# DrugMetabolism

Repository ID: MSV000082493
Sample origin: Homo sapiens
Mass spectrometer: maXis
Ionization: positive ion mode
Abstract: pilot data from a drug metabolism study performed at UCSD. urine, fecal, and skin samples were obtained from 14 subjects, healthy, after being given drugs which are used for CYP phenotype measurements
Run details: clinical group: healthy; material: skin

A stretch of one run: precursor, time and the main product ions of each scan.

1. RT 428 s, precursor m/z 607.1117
ms2 = [
    (87.040,16),
    (99.077,15),
    (101.093,17),
    (108.082,40),
    (115.073,32),
    (117.088,65),
    (118.095,8),
    (137.104,35),
    (157.119,11),
    (166.128,23),
    (175.131,100),
    (176.139,14),
    (204.154,15),
    (215.151,8),
    (233.173,28),
    (291.212,15),
    (425.307,7),
    (485.349,7),
    (529.410,11),
    (600.343,8),
    (603.445,7),
    (604.461,9)
]

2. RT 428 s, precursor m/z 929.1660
ms2 = [
    (115.070,18),
    (117.090,17),
    (159.136,18),
    (175.133,26),
    (186.124,22),
    (215.145,20),
    (302.218,15),
    (328.751,16),
    (331.210,14),
    (332.258,14),
    (360.246,14),
    (389.251,20),
    (505.333,33),
    (564.386,19),
    (621.411,28),
    (679.458,22),
    (737.500,36),
    (795.546,33),
    (796.561,15),
    (853.582,18),
    (921.645,14),
    (929.170,100)
]

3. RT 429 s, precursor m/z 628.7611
ms2 = [
    (117.088,8),
    (137.102,10),
    (175.127,5),
    (175.141,7),
    (202.091,7),
    (203.092,9),
    (232.113,5),
    (283.264,6),
    (290.138,5),
    (349.251,6),
    (357.209,7),
    (370.252,5),
    (389.248,5),
    (467.305,8),
    (505.336,5),
    (619.333,6),
    (621.422,5),
    (622.418,7),
    (623.971,7),
    (625.499,45),
    (626.510,26),
    (628.758,100)
]

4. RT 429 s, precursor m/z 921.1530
ms2 = [
    (101.092,29),
    (117.088,95),
    (175.130,85),
    (186.123,100),
    (215.146,94),
    (233.175,77),
    (235.160,34),
    (244.167,88),
    (273.185,79),
    (302.208,71),
    (331.227,57),
    (360.251,43),
    (360.753,36),
    (389.261,38),
    (447.296,45),
    (505.335,38),
    (563.383,61),
    (621.419,53),
    (679.460,39),
    (737.506,48),
    (795.543,43),
    (917.125,33)
]

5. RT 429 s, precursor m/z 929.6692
ms2 = [
    (87.038,15),
    (115.071,17),
    (157.107,33),
    (175.134,14),
    (186.124,29),
    (215.144,22),
    (233.170,15),
    (273.181,16),
    (311.214,25),
    (331.223,17),
    (447.292,25),
    (505.336,35),
    (564.385,15),
    (621.415,28),
    (679.455,29),
    (680.462,17),
    (737.507,28),
    (738.511,23),
    (795.544,20),
    (920.647,22),
    (926.674,31),
    (929.665,100)
]

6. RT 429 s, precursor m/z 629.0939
ms2 = [
    (101.094,5),
    (117.088,9),
    (175.131,12),
    (186.123,7),
    (204.091,5),
    (232.114,5),
    (233.118,5),
    (233.175,5),
    (290.161,9),
    (325.198,5),
    (379.232,5),
    (389.252,7),
    (438.289,6),
    (467.860,5),
    (496.332,5),
    (539.268,6),
    (563.387,7),
    (597.331,5),
    (625.416,5),
    (625.516,14),
    (626.507,17),
    (629.093,100)
]

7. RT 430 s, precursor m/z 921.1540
ms2 = [
    (99.076,40),
    (117.088,43),
    (157.102,30),
    (157.120,33),
    (159.136,30),
    (175.131,66),
    (186.123,54),
    (215.145,53),
    (233.176,39),
    (244.166,74),
    (273.187,100),
    (302.208,61),
    (331.226,48),
    (360.250,33),
    (389.270,31),
    (447.296,39),
    (563.382,30),
    (621.415,41),
    (679.459,59),
    (737.502,53),
    (795.541,33),
    (853.585,30)
]

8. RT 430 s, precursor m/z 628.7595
ms2 = [
    (99.075,4),
    (108.084,6),
    (117.089,8),
    (174.067,5),
    (213.121,4),
    (244.164,4),
    (253.811,3),
    (261.140,4),
    (267.177,5),
    (283.044,3),
    (283.261,3),
    (389.250,7),
    (438.296,5),
    (445.273,4),
    (467.316,3),
    (496.332,4),
    (505.335,6),
    (554.371,4),
    (625.485,8),
    (626.029,3),
    (626.508,6),
    (628.760,100)
]

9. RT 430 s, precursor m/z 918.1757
ms2 = [
    (99.075,34),
    (101.092,31),
    (117.087,69),
    (157.100,34),
    (157.117,36),
    (175.134,59),
    (186.123,64),
    (215.145,79),
    (233.174,74),
    (244.166,100),
    (273.187,77),
    (302.207,63),
    (331.229,48),
    (360.249,33),
    (389.268,31),
    (447.298,52),
    (505.348,43),
    (563.377,51),
    (621.422,51),
    (679.457,56),
    (737.505,50),
    (916.619,41)
]

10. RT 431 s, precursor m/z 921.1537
ms2 = [
    (99.077,35),
    (101.092,39),
    (117.087,53),
    (175.132,76),
    (186.123,66),
    (215.146,82),
    (233.173,61),
    (244.165,83),
    (264.180,32),
    (273.186,100),
    (302.208,78),
    (331.230,49),
    (360.249,50),
    (389.261,40),
    (447.298,46),
    (505.346,37),
    (563.378,43),
    (621.422,38),
    (679.459,43),
    (737.501,52),
    (795.549,39),
    (853.585,32)
]

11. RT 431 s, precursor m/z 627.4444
ms2 = [
    (99.079,5),
    (115.073,6),
    (117.091,11),
    (157.098,9),
    (175.131,6),
    (193.778,8),
    (203.098,7),
    (204.151,8),
    (233.178,8),
    (249.060,6),
    (271.825,5),
    (290.154,18),
    (305.865,6),
    (331.226,7),
    (386.226,8),
    (409.258,11),
    (409.761,6),
    (505.340,8),
    (613.420,6),
    (624.032,100),
    (625.036,12),
    (625.496,15)
]

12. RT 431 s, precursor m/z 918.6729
ms2 = [
    (101.093,54),
    (117.089,52),
    (157.120,57),
    (175.132,79),
    (186.123,79),
    (215.145,75),
    (233.174,47),
    (244.164,100),
    (273.189,75),
    (302.207,82),
    (302.710,31),
    (331.227,27),
    (389.254,47),
    (447.294,50),
    (505.339,41),
    (563.378,36),
    (621.417,46),
    (679.456,47),
    (737.496,50),
    (795.540,31),
    (853.582,32),
    (916.614,24)
]

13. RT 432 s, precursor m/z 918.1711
ms2 = [
    (99.078,28),
    (117.088,41),
    (157.121,50),
    (175.132,52),
    (186.123,54),
    (215.144,79),
    (233.174,38),
    (244.167,87),
    (273.187,100),
    (302.208,58),
    (331.229,33),
    (360.251,35),
    (389.252,52),
    (447.293,49),
    (505.335,41),
    (563.377,44),
    (621.417,36),
    (679.461,41),
    (737.501,44),
    (795.546,42),
    (853.585,36),
    (911.620,30)
]

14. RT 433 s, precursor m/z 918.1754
ms2 = [
    (101.091,37),
    (117.088,68),
    (157.101,29),
    (157.121,31),
    (175.133,60),
    (186.123,63),
    (215.144,70),
    (233.174,29),
    (244.168,77),
    (273.187,100),
    (302.208,65),
    (331.229,56),
    (389.258,40),
    (447.294,56),
    (505.337,41),
    (563.380,47),
    (621.421,60),
    (679.464,59),
    (680.456,27),
    (737.499,45),
    (795.541,43),
    (853.581,33)
]

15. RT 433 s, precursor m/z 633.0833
ms2 = [
    (213.124,12),
    (233.173,16),
    (239.126,22),
    (283.258,21),
    (300.090,9),
    (307.096,16),
    (320.218,9),
    (345.228,15),
    (365.144,17),
    (407.239,9),
    (447.300,10),
    (481.227,10),
    (505.337,14),
    (537.180,11),
    (621.414,18),
    (629.091,21),
    (629.428,100),
    (629.712,10),
    (629.763,76),
    (630.090,13),
    (631.492,16),
    (633.092,24)
]

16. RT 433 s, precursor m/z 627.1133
ms2 = [
    (99.074,8),
    (115.072,7),
    (117.088,15),
    (137.107,10),
    (175.129,12),
    (193.112,10),
    (193.772,17),
    (232.116,8),
    (233.173,8),
    (244.168,7),
    (249.061,10),
    (267.177,6),
    (302.213,8),
    (367.143,7),
    (505.336,6),
    (542.005,7),
    (612.328,6),
    (623.033,15),
    (623.535,10),
    (624.033,100),
    (625.039,12),
    (625.508,19)
]

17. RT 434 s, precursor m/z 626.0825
ms2 = [
    (108.083,2),
    (117.084,2),
    (540.007,2),
    (541.010,3),
    (622.030,17),
    (623.032,100),
    (624.033,20)
]

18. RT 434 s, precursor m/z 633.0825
ms2 = [
    (101.090,19),
    (117.092,14),
    (137.106,14),
    (175.138,11),
    (186.119,21),
    (206.141,16),
    (232.109,16),
    (233.177,14),
    (259.138,12),
    (283.254,23),
    (365.151,15),
    (423.205,16),
    (483.224,18),
    (505.336,12),
    (506.344,12),
    (563.379,12),
    (621.406,13),
    (627.687,11),
    (629.090,17),
    (629.424,100),
    (629.765,51),
    (630.109,45)
]

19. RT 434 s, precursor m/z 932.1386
ms2 = [
    (99.075,1),
    (117.088,1),
    (157.115,1),
    (175.132,1),
    (186.122,2),
    (233.178,2),
    (244.163,1),
    (291.218,1),
    (331.228,1),
    (389.250,1),
    (447.297,1),
    (505.344,1),
    (621.422,2),
    (679.463,2),
    (737.498,2),
    (795.554,2),
    (853.579,1),
    (911.630,2),
    (929.166,10),
    (929.667,8),
    (930.174,4),
    (932.146,100)
]

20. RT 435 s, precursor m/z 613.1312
ms2 = [
    (87.042,20),
    (99.077,29),
    (108.082,100),
    (115.071,21),
    (117.087,92),
    (118.094,18),
    (137.107,39),
    (157.113,17),
    (166.126,37),
    (175.133,24),
    (186.123,45),
    (195.146,31),
    (195.805,26),
    (204.156,18),
    (215.145,71),
    (231.160,16),
    (233.180,29),
    (243.152,15),
    (291.219,29),
    (447.295,22),
    (505.340,25),
    (563.384,33)
]

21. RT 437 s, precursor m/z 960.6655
ms2 = [
    (101.091,7),
    (125.998,7),
    (157.122,8),
    (166.123,7),
    (186.125,19),
    (215.136,8),
    (244.169,12),
    (245.165,7),
    (371.226,7),
    (469.115,7),
    (546.384,7),
    (547.501,7),
    (580.380,7),
    (602.413,12),
    (621.418,7),
    (795.548,9),
    (796.540,8),
    (914.709,8),
    (949.666,8),
    (957.673,22),
    (958.685,32),
    (960.658,100)
]

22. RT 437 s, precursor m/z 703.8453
ms2 = [
    (117.086,29),
    (157.121,8),
    (171.075,11),
    (173.113,10),
    (175.130,9),
    (205.107,7),
    (259.122,8),
    (270.097,8),
    (271.037,10),
    (291.216,12),
    (293.245,7),
    (309.281,13),
    (311.299,8),
    (365.137,100),
    (372.105,9),
    (433.297,7),
    (463.392,7),
    (487.332,7),
    (503.316,7),
    (587.307,7),
    (588.404,9),
    (701.538,11)
]

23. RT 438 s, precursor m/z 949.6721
ms2 = [
    (101.091,23),
    (117.090,30),
    (157.119,26),
    (175.131,42),
    (206.141,21),
    (233.172,35),
    (244.166,23),
    (273.177,21),
    (302.208,41),
    (331.231,29),
    (389.247,24),
    (561.361,30),
    (563.385,27),
    (621.416,27),
    (737.499,35),
    (738.501,25),
    (853.582,23),
    (920.650,23),
    (945.636,99),
    (946.141,100),
    (946.646,57),
    (947.145,28)
]

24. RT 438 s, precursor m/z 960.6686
ms2 = [
    (117.086,5),
    (159.138,5),
    (175.129,10),
    (185.113,6),
    (197.154,5),
    (205.900,4),
    (214.132,5),
    (244.169,5),
    (302.703,5),
    (329.088,5),
    (389.116,10),
    (417.302,8),
    (621.445,5),
    (622.415,5),
    (737.520,6),
    (951.456,5),
    (956.512,5),
    (957.187,12),
    (957.682,7),
    (958.182,5),
    (958.691,8),
    (960.661,100)
]

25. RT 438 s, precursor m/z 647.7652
ms2 = [
    (97.060,5),
    (108.086,4),
    (172.135,4),
    (214.120,4),
    (227.231,3),
    (249.029,4),
    (249.082,4),
    (267.230,5),
    (337.053,3),
    (337.104,100),
    (338.104,14),
    (343.199,3),
    (350.220,3),
    (391.308,3),
    (435.787,3),
    (436.784,4),
    (447.295,4),
    (503.317,4),
    (506.335,4),
    (595.299,4),
    (632.655,6),
    (647.759,14)
]

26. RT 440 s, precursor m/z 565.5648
ms2 = [
    (99.040,4),
    (171.001,5),
    (226.942,5),
    (234.877,4),
    (262.263,6),
    (274.016,4),
    (281.296,15),
    (282.281,64),
    (283.285,22),
    (299.163,4),
    (299.308,20),
    (309.324,14),
    (310.309,100),
    (311.314,20),
    (312.321,10),
    (314.229,5),
    (327.335,13),
    (328.339,9),
    (365.137,4),
    (457.801,6),
    (563.540,7),
    (565.571,87)
]

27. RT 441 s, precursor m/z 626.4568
ms2 = [
    (108.083,10),
    (117.087,15),
    (137.105,5),
    (166.124,7),
    (175.131,8),
    (212.907,3),
    (227.925,3),
    (233.176,5),
    (243.942,2),
    (245.934,3),
    (288.927,2),
    (289.947,3),
    (351.963,3),
    (394.979,3),
    (478.989,3),
    (540.007,3),
    (541.012,6),
    (542.010,2),
    (559.019,4),
    (622.036,3),
    (623.033,100),
    (624.034,26)
]

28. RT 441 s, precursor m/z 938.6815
ms2 = [
    (87.041,35),
    (99.077,40),
    (101.092,19),
    (108.080,16),
    (115.072,25),
    (117.088,51),
    (137.117,12),
    (157.124,22),
    (175.133,49),
    (195.145,23),
    (204.153,20),
    (233.173,100),
    (235.157,12),
    (262.194,18),
    (291.216,38),
    (302.215,13),
    (320.739,11),
    (367.281,14),
    (407.302,11),
    (483.338,13),
    (541.390,23),
    (715.515,12)
]

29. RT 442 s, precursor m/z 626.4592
ms2 = [
    (87.040,6),
    (99.076,7),
    (108.083,10),
    (115.073,5),
    (117.089,15),
    (125.990,3),
    (135.099,3),
    (137.103,7),
    (175.131,15),
    (176.134,2),
    (233.175,5),
    (245.940,4),
    (246.922,3),
    (288.938,3),
    (289.941,3),
    (333.948,3),
    (540.005,2),
    (541.009,7),
    (559.015,3),
    (622.025,6),
    (623.032,100),
    (624.037,21)
]

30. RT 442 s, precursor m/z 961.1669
ms2 = [
    (115.074,1),
    (117.089,2),
    (285.033,1),
    (331.208,2),
    (337.112,1),
    (350.218,2),
    (448.288,1),
    (505.334,2),
    (563.383,2),
    (621.420,2),
    (622.424,1),
    (679.465,5),
    (795.534,2),
    (853.580,2),
    (957.678,2),
    (957.750,1),
    (958.175,4),
    (958.676,5),
    (959.067,2),
    (959.184,6),
    (959.659,12),
    (961.164,100)
]
